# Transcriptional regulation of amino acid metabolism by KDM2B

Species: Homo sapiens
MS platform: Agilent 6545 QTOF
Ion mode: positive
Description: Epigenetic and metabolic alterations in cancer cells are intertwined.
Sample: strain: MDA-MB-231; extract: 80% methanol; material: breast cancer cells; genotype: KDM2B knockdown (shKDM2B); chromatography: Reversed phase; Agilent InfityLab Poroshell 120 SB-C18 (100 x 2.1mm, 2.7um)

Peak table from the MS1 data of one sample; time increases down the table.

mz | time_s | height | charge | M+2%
201.1478 | 775 | 1.6e5 | - | -
349.2110 | 776 | 1.0e6 | 1 | 4
113.0960 | 776 | 3.3e5 | - | -
223.1323 | 777 | 3.6e5 | - | -
302.2318 | 777 | 3.7e5 | - | -
191.1059 | 777 | 2.0e5 | - | -
225.1843 | 777 | 1.8e5 | - | -
127.0388 | 777 | 1.8e5 | - | -
316.2111 | 777 | 1.6e5 | - | -
195.1139 | 778 | 4.1e5 | - | -
330.2626 | 778 | 1.8e5 | - | -
328.2107 | 778 | 1.7e5 | - | -
823.5140 | 779 | 7.0e5 | 1 | 13
163.1325 | 779 | 1.7e5 | - | -
366.2372 | 780 | 3.2e5 | 2 | -
301.2000 | 780 | 1.6e5 | - | -
461.2450 | 780 | 1.5e5 | - | -
215.1635 | 781 | 3.2e5 | - | -
859.5130 | 781 | 2.1e5 | 1 | -
303.1798 | 781 | 1.9e5 | - | -
197.1642 | 782 | 8.9e5 | - | -
320.2059 | 782 | 3.0e5 | - | -
867.5384 | 782 | 2.8e5 | - | -
679.4360 | 782 | 2.6e5 | 1 | -
434.2736 | 782 | 4.2e5 | 2 | -
438.2461 | 782 | 2.2e5 | - | -
163.1114 | 783 | 3.0e5 | - | -
243.1946 | 784 | 5.5e5 | - | -
283.2006 | 784 | 3.8e5 | - | -
193.1583 | 784 | 1.7e5 | - | -
305.2790 | 784 | 7.4e5 | 1 | -
182.9846 | 784 | 4.7e5 | - | -
257.2216 | 784 | 4.6e5 | - | -
265.1426 | 784 | 3.5e5 | - | -
203.1059 | 784 | 2.7e5 | - | -
318.2263 | 784 | 2.0e5 | - | -
253.1789 | 784 | 1.7e5 | - | -
399.3792 | 784 | 1.6e5 | - | -
151.1114 | 784 | 1.6e5 | - | -
270.2055 | 785 | 4.8e5 | - | -
94.0654 | 785 | 2.0e5 | - | -
526.2564 | 785 | 1.7e5 | - | -
219.1734 | 786 | 4.9e5 | 1 | -
134.9962 | 786 | 3.1e5 | - | -
236.2000 | 786 | 2.8e5 | - | -
853.5244 | 786 | 1.8e5 | 1 | -
169.0854 | 787 | 1.9e5 | - | -
310.1637 | 789 | 3.8e5 | - | -
361.2325 | 789 | 2.3e5 | - | -
616.4784 | 789 | 2.1e5 | - | -
153.0047 | 789 | 1.7e5 | - | -
841.4813 | 789 | 1.6e5 | - | -
407.3010 | 790 | 1.2e6 | - | -
826.5762 | 790 | 9.6e5 | 1 | 13
181.0378 | 790 | 6.9e5 | - | -
773.4931 | 790 | 6.1e5 | 1 | -
223.6194 | 790 | 4.1e5 | - | -
291.1914 | 790 | 3.9e5 | - | -
476.1833 | 790 | 2.5e5 | - | -
460.2128 | 790 | 2.4e5 | - | -
447.3332 | 790 | 1.7e5 | - | -
812.5623 | 790 | 1.6e5 | - | -
104.1071 | 791 | 7.9e5 | - | -
435.3309 | 791 | 7.4e5 | - | -
437.3105 | 791 | 6.7e5 | 1 | -
713.4509 | 791 | 4.4e5 | 2 | -
1171.8191 | 791 | 2.3e5 | 1 | -
414.2142 | 791 | 2.1e5 | - | -
169.1220 | 791 | 1.8e5 | - | -
453.3335 | 791 | 7.6e5 | 1 | -
475.3642 | 791 | 6.0e5 | 1 | -
315.2635 | 791 | 2.5e5 | - | -
503.2011 | 791 | 1.6e5 | - | -
271.1894 | 793 | 3.9e5 | - | -
257.1742 | 793 | 3.2e5 | - | -
230.2110 | 793 | 2.2e5 | - | -
90.0553 | 793 | 1.9e5 | - | -
150.0151 | 793 | 1.7e5 | - | -
302.2316 | 793 | 4.2e5 | 1 | -
706.4404 | 794 | 7.5e5 | 2 | -
177.1269 | 794 | 4.3e5 | - | -
136.0615 | 794 | 3.3e5 | - | -
225.1477 | 794 | 1.9e5 | - | -
227.2110 | 794 | 1.7e5 | - | -
135.0802 | 795 | 3.3e5 | - | -
464.3720 | 795 | 2.9e5 | - | -
89.0794 | 795 | 2.5e5 | - | -
304.2110 | 795 | 2.4e5 | - | -
332.2043 | 795 | 1.7e5 | - | -
442.3360 | 795 | 1.5e5 | - | -
212.1829 | 795 | 2.3e5 | - | -
411.2709 | 795 | 1.8e5 | 2 | -
239.1635 | 795 | 1.6e5 | - | -
176.0928 | 795 | 1.6e5 | - | -
133.0791 | 796 | 1.3e6 | - | -
219.1587 | 796 | 1.1e6 | 1 | -
236.1851 | 796 | 6.7e5 | - | -
195.1375 | 796 | 4.4e5 | 1 | -
264.2164 | 796 | 3.2e5 | - | -
185.1530 | 796 | 2.2e5 | - | -
318.1902 | 796 | 1.7e5 | - | -
153.0906 | 796 | 1.7e5 | - | -
335.0903 | 797 | 7.8e5 | 1 | -
166.9846 | 797 | 2.6e5 | - | -
230.1744 | 797 | 2.5e5 | - | -
167.1426 | 797 | 2.4e5 | - | -
227.1638 | 797 | 2.1e5 | - | -
213.1478 | 798 | 2.7e5 | - | -
309.1800 | 798 | 2.3e5 | - | -
125.0959 | 798 | 1.5e5 | - | -
248.1851 | 798 | 1.5e6 | 1 | -
259.1895 | 798 | 1.3e6 | 1 | -
231.1586 | 798 | 7.0e5 | - | -
245.1739 | 798 | 6.4e5 | - | -
194.1171 | 798 | 3.4e5 | - | -
217.1426 | 798 | 3.0e5 | - | -
253.1405 | 798 | 2.3e5 | - | -
234.1695 | 798 | 1.9e5 | - | -
276.2164 | 798 | 1.7e5 | - | -
235.1685 | 799 | 2.5e5 | - | -
343.1871 | 800 | 4.6e5 | - | -
94.0654 | 800 | 2.1e5 | - | -
269.2102 | 800 | 2.0e5 | - | -
321.2734 | 800 | 2.0e5 | - | -
163.1325 | 800 | 2.0e5 | - | -
131.0101 | 800 | 1.9e5 | - | -
327.0073 | 800 | 1.3e6 | 1 | 87
350.1012 | 800 | 1.1e6 | 1 | -
236.0733 | 800 | 3.7e5 | - | -
372.0645 | 800 | 3.5e5 | 1 | 95
331.0016 | 800 | 3.2e5 | - | -
320.2057 | 800 | 2.8e5 | - | -
114.0913 | 800 | 2.8e5 | - | -
167.0222 | 800 | 2.6e5 | - | -
287.2206 | 800 | 1.9e5 | - | -
225.0596 | 800 | 1.8e5 | - | -
325.2001 | 800 | 1.7e5 | - | -
289.2475 | 801 | 8.5e5 | 1 | -
165.1269 | 801 | 5.8e5 | - | -
267.2673 | 801 | 1.7e5 | - | -
303.1792 | 801 | 1.7e5 | - | -
266.1383 | 801 | 1.6e5 | - | -
251.1994 | 801 | 1.5e5 | - | -
442.2058 | 802 | 2.3e5 | 1 | -
262.2005 | 803 | 2.7e5 | - | -
313.1786 | 803 | 2.0e5 | - | -
841.4805 | 803 | 8.6e5 | 1 | 45
853.5254 | 803 | 6.6e5 | 1 | 16
258.0999 | 803 | 2.3e5 | - | -
314.3046 | 804 | 7.0e5 | 1 | -
134.9961 | 804 | 3.4e5 | - | -
224.0618 | 804 | 2.1e5 | - | -
256.1901 | 804 | 1.5e5 | - | -
246.1691 | 805 | 3.0e5 | - | -
229.1428 | 805 | 2.7e5 | - | -
274.2007 | 805 | 1.9e5 | - | -
151.1478 | 805 | 1.6e5 | - | -
227.2109 | 805 | 1.6e5 | - | -
206.1900 | 805 | 2.6e5 | - | -
237.0787 | 805 | 1.9e5 | - | -
163.1113 | 806 | 3.0e5 | - | -
90.0917 | 806 | 2.4e5 | - | -
233.1743 | 806 | 2.2e5 | - | -
426.2756 | 806 | 1.7e5 | 2 | -
153.1270 | 807 | 6.0e5 | - | -
188.1641 | 807 | 3.0e5 | - | -
925.5843 | 808 | 1.9e5 | 1 | -
167.1426 | 809 | 1.6e5 | - | -
242.2108 | 810 | 5.3e5 | - | -
240.1952 | 810 | 2.9e5 | - | -
258.1695 | 810 | 4.3e5 | - | -
277.1790 | 810 | 2.0e5 | - | -
235.1318 | 811 | 3.4e5 | - | -
463.2942 | 812 | 6.2e5 | 2 | -
286.2008 | 812 | 1.9e5 | - | -
425.2680 | 812 | 1.7e5 | 2 | -
232.1898 | 812 | 2.9e5 | - | -
310.2003 | 812 | 2.8e5 | - | -
268.1533 | 812 | 2.4e5 | - | -
269.1740 | 813 | 1.8e5 | - | -
287.2206 | 813 | 1.6e5 | - | -
217.1215 | 814 | 1.4e6 | 1 | -
219.1372 | 814 | 9.1e5 | 1 | -
236.1637 | 814 | 6.6e5 | - | -
264.1952 | 814 | 2.2e5 | - | -
127.0725 | 814 | 2.0e5 | - | -
177.0065 | 814 | 1.8e5 | - | -
296.1845 | 815 | 1.6e5 | - | -
183.1373 | 815 | 1.1e6 | 1 | -
251.1269 | 815 | 8.0e5 | 1 | -
426.2759 | 815 | 7.8e5 | 2 | -
487.2071 | 815 | 6.5e5 | 1 | -
504.2331 | 815 | 5.8e5 | 1 | -
137.1321 | 815 | 3.1e5 | - | -
215.1638 | 815 | 2.2e5 | - | -
851.5469 | 815 | 2.1e5 | 1 | -
200.1639 | 815 | 1.6e5 | - | -
398.8774 | 815 | 1.6e5 | - | -
532.2646 | 816 | 2.4e5 | 1 | -
288.1949 | 816 | 2.3e5 | - | -
167.1062 | 816 | 1.6e5 | - | -
255.2422 | 817 | 1.6e6 | 1 | -
227.1273 | 817 | 1.9e5 | - | -
300.3255 | 818 | 1.1e6 | 1 | -
293.1737 | 818 | 2.9e5 | - | -
139.1114 | 818 | 1.5e5 | - | -
267.1947 | 819 | 4.3e5 | - | -
255.1221 | 819 | 3.3e5 | 1 | -
328.2111 | 819 | 2.9e5 | - | -
354.2266 | 819 | 2.3e5 | - | -
209.1168 | 819 | 2.1e5 | - | -
333.1659 | 819 | 2.1e5 | - | -
234.2056 | 819 | 1.7e5 | - | -
398.2527 | 819 | 1.6e5 | - | -
302.2316 | 819 | 4.8e5 | 1 | -
285.2056 | 819 | 4.2e5 | - | -
294.2265 | 819 | 2.5e5 | - | -
181.1583 | 819 | 1.8e5 | - | -
792.4947 | 820 | 9.5e5 | 2 | -
528.6668 | 820 | 8.1e5 | 3 | -
821.5345 | 820 | 4.6e5 | 1 | -
523.9947 | 820 | 2.9e5 | 3 | -
161.0957 | 820 | 1.7e5 | - | -
223.1687 | 820 | 1.6e5 | - | -
785.4897 | 821 | 1.0e6 | 2 | -
237.1114 | 821 | 3.1e5 | - | -
286.2731 | 821 | 2.2e5 | - | -
131.0101 | 821 | 1.6e5 | - | -
207.1375 | 822 | 7.1e5 | 1 | -
246.1519 | 822 | 6.0e5 | 1 | 13
193.1219 | 822 | 4.1e5 | - | -
224.1641 | 822 | 1.8e5 | - | -
239.1998 | 824 | 3.1e5 | - | -
288.1949 | 824 | 2.2e5 | - | -
240.1951 | 824 | 5.7e5 | - | -
228.2679 | 824 | 4.4e5 | - | -
303.2633 | 824 | 3.8e5 | - | -
349.1057 | 824 | 3.0e5 | 1 | -
770.4819 | 825 | 3.3e5 | 2 | -
104.0754 | 825 | 1.8e5 | - | -
427.2460 | 825 | 1.7e5 | - | -
513.9920 | 827 | 2.2e5 | 3 | -
285.2054 | 827 | 3.7e5 | - | -
231.1582 | 827 | 2.9e5 | - | -
342.1899 | 827 | 2.2e5 | - | -
248.1848 | 827 | 1.6e5 | - | -
135.0802 | 828 | 3.4e5 | - | -
245.1741 | 828 | 2.8e5 | - | -
312.2161 | 829 | 9.7e5 | 1 | -
340.2471 | 829 | 5.9e5 | 1 | -
318.2797 | 829 | 4.6e5 | 1 | -
97.0650 | 829 | 2.5e5 | - | -
387.1216 | 829 | 1.7e5 | - | -
334.2209 | 829 | 1.5e6 | 1 | -
317.1947 | 829 | 1.0e6 | - | -
925.5836 | 829 | 7.6e5 | 1 | 15
201.1266 | 829 | 6.3e5 | 1 | 8
362.2528 | 829 | 4.0e5 | 1 | -
331.2103 | 829 | 2.6e5 | - | -
215.1821 | 829 | 1.6e5 | - | -
233.1741 | 830 | 2.8e5 | - | -
227.1636 | 831 | 1.2e6 | - | -
209.1532 | 831 | 3.7e5 | 1 | -
245.1933 | 831 | 2.2e5 | - | -
250.2006 | 831 | 1.7e5 | - | -
318.2997 | 831 | 4.1e5 | 1 | -
197.1529 | 831 | 3.6e5 | - | -
272.2571 | 832 | 4.7e5 | 1 | -
284.1850 | 833 | 5.1e5 | - | -
193.1219 | 833 | 4.6e5 | - | -
249.1477 | 833 | 3.1e5 | - | -
534.3423 | 833 | 2.2e5 | 3 | -
254.1740 | 834 | 1.4e6 | - | -
107.0492 | 834 | 4.2e5 | - | -
352.0802 | 834 | 3.4e5 | 1 | -
237.1478 | 834 | 1.8e5 | - | -
221.1166 | 834 | 1.7e5 | - | -
225.0901 | 834 | 1.0e6 | - | -
282.1693 | 834 | 7.3e5 | - | -
537.2179 | 834 | 2.6e5 | 1 | -
205.1215 | 834 | 2.4e5 | - | -
520.1925 | 834 | 2.3e5 | 1 | -
443.1114 | 834 | 1.9e5 | - | -
523.9942 | 835 | 1.1e6 | 3 | -
310.2000 | 835 | 2.0e5 | - | -
243.1947 | 836 | 4.4e5 | - | -
411.2709 | 836 | 1.7e5 | 2 | -
214.2523 | 836 | 1.5e6 | - | -
229.1792 | 836 | 3.6e5 | - | -
478.2059 | 836 | 3.2e5 | 1 | -
242.2108 | 836 | 2.4e5 | - | -
346.1274 | 836 | 2.0e5 | - | -
201.1266 | 837 | 4.5e5 | - | -
135.0802 | 837 | 3.0e5 | - | -
260.1848 | 838 | 9.4e5 | 1 | -
288.2889 | 838 | 5.6e5 | - | -
151.1478 | 838 | 3.1e5 | - | -
235.1320 | 838 | 4.0e5 | - | -
227.1997 | 838 | 2.3e5 | - | -
161.0592 | 838 | 1.9e5 | - | -
104.1072 | 839 | 3.8e5 | - | -
338.1585 | 839 | 2.8e5 | 1 | -
287.2681 | 839 | 2.2e5 | - | -
127.0725 | 839 | 1.9e5 | - | -
271.2258 | 839 | 1.8e5 | - | -
314.1956 | 840 | 1.6e5 | - | -
215.1638 | 840 | 1.6e5 | - | -
240.1951 | 840 | 1.6e5 | - | -
183.1373 | 841 | 1.6e5 | - | -
277.2000 | 841 | 1.2e6 | 1 | -
322.2577 | 841 | 6.4e5 | 1 | -
280.1873 | 841 | 3.5e5 | - | -
299.1827 | 841 | 1.6e5 | - | -
267.1947 | 842 | 2.6e5 | - | -
318.2265 | 842 | 2.4e5 | 1 | -
271.1898 | 843 | 3.1e5 | - | -
316.2472 | 843 | 2.3e5 | - | -
347.2684 | 843 | 2.2e5 | - | -
200.2369 | 844 | 1.5e6 | 1 | -
285.2891 | 844 | 8.9e5 | 1 | -
288.2527 | 844 | 2.7e5 | - | -
127.0387 | 844 | 1.6e5 | - | -
298.2730 | 845 | 2.4e5 | - | -
315.1219 | 846 | 1.2e6 | 1 | -
360.1797 | 846 | 9.0e5 | 1 | -
270.2613 | 847 | 2.7e5 | - | -
186.2209 | 848 | 4.7e5 | - | -
183.1737 | 848 | 1.7e5 | - | -
245.1741 | 848 | 9.1e5 | - | -
259.1896 | 848 | 8.0e5 | - | -
533.3239 | 848 | 5.8e5 | 1 | -
267.1562 | 848 | 2.8e5 | - | -
227.1635 | 848 | 2.1e5 | - | -
450.2684 | 848 | 1.5e5 | 1 | -
294.2056 | 849 | 8.8e5 | - | -
221.1167 | 849 | 7.2e5 | 1 | -
129.1272 | 849 | 6.1e5 | - | -
277.1792 | 849 | 5.1e5 | 1 | -
322.2370 | 849 | 2.9e5 | - | -
253.1792 | 849 | 2.8e5 | - | -
288.2890 | 850 | 9.1e5 | - | -
301.2846 | 850 | 6.2e5 | - | -
426.1323 | 851 | 8.9e5 | 1 | -
333.2164 | 851 | 2.5e5 | - | -
203.1421 | 851 | 1.9e5 | - | -
265.1790 | 852 | 6.2e5 | 1 | -
191.1421 | 852 | 4.1e5 | - | -
131.0101 | 852 | 1.7e5 | - | -
270.3146 | 852 | 9.5e5 | 1 | -
209.1533 | 852 | 4.1e5 | - | -
357.3104 | 852 | 2.3e5 | - | -
280.1873 | 852 | 2.2e5 | - | -
407.1121 | 853 | 1.5e6 | 1 | 5
251.1270 | 853 | 1.3e6 | 1 | -
226.1795 | 853 | 1.2e6 | 1 | -
199.1689 | 853 | 9.1e5 | - | -
111.1169 | 853 | 5.3e5 | - | -
217.1791 | 853 | 3.8e5 | - | -
177.0540 | 853 | 3.5e5 | - | -
296.1847 | 853 | 2.3e5 | - | -
198.1849 | 853 | 1.6e5 | - | -
225.1953 | 854 | 8.0e5 | - | -
346.3094 | 854 | 4.1e5 | 1 | -
490.2790 | 855 | 4.1e5 | 1 | -
135.0802 | 855 | 3.5e5 | - | -
488.3006 | 855 | 3.4e5 | 1 | -
256.2627 | 855 | 2.2e5 | - | -
486.2650 | 855 | 1.6e5 | - | -
287.1399 | 856 | 6.2e5 | - | -
304.1662 | 856 | 3.2e5 | - | -
252.1711 | 856 | 2.9e5 | - | -
318.2994 | 857 | 1.8e5 | - | -
130.9874 | 857 | 1.5e5 | - | -
220.1453 | 858 | 2.2e5 | - | -
288.1949 | 858 | 2.0e5 | - | -
219.1735 | 858 | 1.6e5 | - | -
246.2058 | 859 | 2.0e5 | - | -
309.0912 | 861 | 1.8e5 | - | -
127.0387 | 861 | 1.7e5 | - | -
285.2054 | 862 | 2.3e5 | - | -
267.1947 | 862 | 2.2e5 | - | -
414.2834 | 862 | 1.6e5 | - | -
237.1842 | 862 | 2.2e5 | - | -
322.1642 | 863 | 2.6e5 | - | -
359.2416 | 864 | 1.8e5 | - | -
392.2533 | 865 | 4.6e5 | 1 | -
135.0802 | 865 | 2.6e5 | - | -
437.3108 | 865 | 1.7e5 | - | -
409.2806 | 866 | 5.1e5 | 1 | -
426.3200 | 866 | 2.0e5 | - | -
260.1849 | 866 | 5.2e5 | - | -
338.2318 | 866 | 2.9e5 | - | -
229.1430 | 866 | 2.1e5 | - | -
287.2207 | 867 | 2.8e5 | - | -
213.1841 | 868 | 2.7e5 | - | -
302.1956 | 869 | 1.8e5 | - | -
185.1530 | 870 | 4.5e5 | - | -
317.2792 | 870 | 2.6e5 | - | -
167.1427 | 870 | 2.2e5 | - | -
202.1797 | 870 | 2.1e5 | - | -
